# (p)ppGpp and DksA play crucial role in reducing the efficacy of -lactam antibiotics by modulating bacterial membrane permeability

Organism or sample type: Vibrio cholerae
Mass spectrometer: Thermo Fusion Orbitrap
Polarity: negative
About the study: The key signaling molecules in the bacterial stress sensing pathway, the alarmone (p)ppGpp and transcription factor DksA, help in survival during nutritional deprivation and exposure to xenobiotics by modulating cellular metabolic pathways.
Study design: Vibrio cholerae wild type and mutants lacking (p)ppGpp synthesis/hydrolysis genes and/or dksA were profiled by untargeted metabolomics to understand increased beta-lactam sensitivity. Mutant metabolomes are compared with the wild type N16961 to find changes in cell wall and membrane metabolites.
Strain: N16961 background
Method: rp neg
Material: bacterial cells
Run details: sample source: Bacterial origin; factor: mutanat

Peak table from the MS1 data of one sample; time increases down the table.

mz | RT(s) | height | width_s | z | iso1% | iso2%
183.0049 | 488 | 1.4e4 | 11 | - | - | -
289.0120 | 488 | 1.2e4 | 57 | - | - | -
317.0069 | 488 | 1.0e4 | 82 | - | - | -
205.0293 | 488 | 7.6e3 | 25 | - | - | -
548.8739 | 488 | 7.0e3 | 21 | - | - | -
281.0056 | 488 | 6.7e3 | 53 | - | - | -
447.9187 | 488 | 6.3e3 | 85 | - | - | -
294.9822 | 490 | 2.3e4 | 9 | - | - | -
340.8996 | 490 | 1.2e4 | 99 | - | - | -
239.0114 | 490 | 7.7e3 | 34 | - | - | -
400.9096 | 490 | 7.4e3 | 105 | - | - | -
316.8748 | 490 | 5.5e3 | 28 | - | - | -
589.8423 | 490 | 4.9e3 | 23 | - | - | -
424.9115 | 490 | 4.8e3 | 39 | - | - | -
257.0055 | 492 | 1.0e4 | 57 | - | - | -
554.8908 | 492 | 9.0e3 | 51 | - | - | -
248.9793 | 492 | 8.3e3 | 7 | - | - | -
192.9589 | 492 | 7.6e3 | 99 | - | - | -
372.9017 | 492 | 7.1e3 | 62 | - | - | -
211.0000 | 494 | 2.5e4 | 69 | - | - | -
292.0064 | 494 | 1.1e4 | 64 | - | - | -
486.9034 | 494 | 9.9e3 | 108 | - | - | -
213.0156 | 494 | 9.8e3 | 66 | - | - | -
302.9912 | 494 | 9.7e3 | 53 | - | - | -
193.0507 | 494 | 7.7e3 | 21 | - | - | -
521.8549 | 494 | 7.0e3 | 53 | - | - | -
350.9285 | 495 | 1.9e4 | 153 | - | - | -
207.0050 | 495 | 1.5e4 | 76 | - | - | -
269.0056 | 495 | 9.6e3 | 85 | - | - | -
291.9864 | 495 | 8.4e3 | 20 | - | - | -
329.0069 | 495 | 7.5e3 | 30 | - | - | -
461.8816 | 495 | 5.1e3 | 66 | - | - | -
208.9366 | 497 | 1.6e4 | 168 | - | - | -
304.9141 | 497 | 9.4e3 | 121 | - | - | -
248.9994 | 497 | 7.9e3 | 37 | - | - | -
321.9969 | 497 | 6.2e3 | 35 | - | - | -
283.0213 | 497 | 6.1e3 | 43 | - | - | -
235.0200 | 497 | 6.1e3 | 44 | - | - | -
367.9187 | 497 | 4.3e3 | 7 | - | - | -
259.9339 | 499 | 3.5e4 | 220 | - | - | -
367.0038 | 499 | 2.1e4 | 60 | - | - | -
232.9148 | 499 | 1.6e4 | 130 | - | - | -
315.0276 | 499 | 9.6e3 | 52 | - | - | -
237.0357 | 499 | 8.3e3 | 30 | - | - | -
142.9924 | 499 | 7.3e3 | 53 | - | - | -
372.9940 | 499 | 6.3e3 | 18 | - | - | -
334.9776 | 499 | 5.7e3 | 12 | - | - | -
154.9327 | 499 | 5.7e3 | 80 | - | - | -
349.0132 | 501 | 1.6e4 | 80 | - | - | -
170.9874 | 501 | 1.5e4 | 69 | - | - | -
159.9792 | 501 | 1.4e4 | 227 | - | - | -
650.8686 | 501 | 8.9e3 | 41 | - | - | -
276.9240 | 501 | 7.9e3 | 55 | - | - | -
299.0326 | 501 | 5.4e3 | 12 | - | - | -
309.9969 | 503 | 2.8e4 | 27 | - | - | -
387.1148 | 503 | 7.2e3 | 96 | - | - | -
305.0069 | 503 | 5.3e3 | 12 | - | - | -
224.9957 | 504 | 3.6e4 | 37 | - | - | -
304.9868 | 504 | 3.1e4 | 55 | - | - | -
293.0068 | 504 | 3.1e4 | 23 | - | - | -
204.9894 | 504 | 2.3e4 | 34 | - | - | -
243.1239 | 504 | 1.3e4 | 7 | - | - | -
277.9952 | 504 | 1.2e4 | 41 | - | - | -
325.9883 | 504 | 9.8e3 | 25 | - | - | -
282.9779 | 504 | 9.3e3 | 12 | - | - | -
317.9515 | 504 | 8.6e3 | 57 | - | - | -
317.8925 | 504 | 8.5e3 | 110 | - | - | -
303.0275 | 504 | 6.3e3 | 14 | - | - | -
216.9894 | 504 | 5.6e3 | 12 | - | - | -
305.0231 | 506 | 3.3e4 | 82 | - | - | -
268.9852 | 506 | 2.8e4 | 34 | - | - | -
208.9843 | 506 | 2.3e4 | 23 | - | - | -
334.9976 | 506 | 1.4e4 | 67 | - | - | -
154.9924 | 506 | 9.0e3 | 57 | - | - | -
277.0083 | 506 | 8.4e3 | 32 | - | - | -
346.9973 | 506 | 7.6e3 | 53 | - | - | -
204.9246 | 506 | 7.6e3 | 67 | - | - | -
262.9953 | 506 | 7.2e3 | 9 | - | - | -
225.0157 | 506 | 7.2e3 | 32 | - | - | -
227.9668 | 506 | 6.4e3 | 21 | - | - | -
381.8681 | 506 | 6.2e3 | 67 | - | - | -
307.0221 | 506 | 5.6e3 | 11 | - | - | -
395.9088 | 508 | 2.5e4 | 170 | - | - | -
354.0031 | 508 | 1.2e4 | 32 | - | - | -
356.0236 | 508 | 1.0e4 | 36 | - | - | -
422.9911 | 508 | 8.9e3 | 11 | - | - | -
332.9221 | 508 | 8.9e3 | 53 | - | - | -
255.0263 | 510 | 2.0e4 | 46 | - | - | -
321.0183 | 510 | 1.6e4 | 53 | - | - | -
381.0194 | 510 | 1.5e4 | 60 | - | - | -
166.9243 | 510 | 1.1e4 | 199 | - | - | -
477.0019 | 510 | 6.2e3 | 14 | - | - | -
444.9954 | 510 | 5.8e3 | 27 | - | - | -
333.0183 | 511 | 2.5e4 | 64 | - | - | -
174.0019 | 511 | 2.1e4 | 119 | - | - | -
236.9957 | 511 | 2.0e4 | 50 | - | - | -
582.8810 | 511 | 1.7e4 | 84 | - | - | -
300.9024 | 511 | 1.5e4 | 124 | - | - | -
186.9988 | 511 | 1.5e4 | 76 | - | - | -
418.9160 | 511 | 1.4e4 | 133 | - | - | -
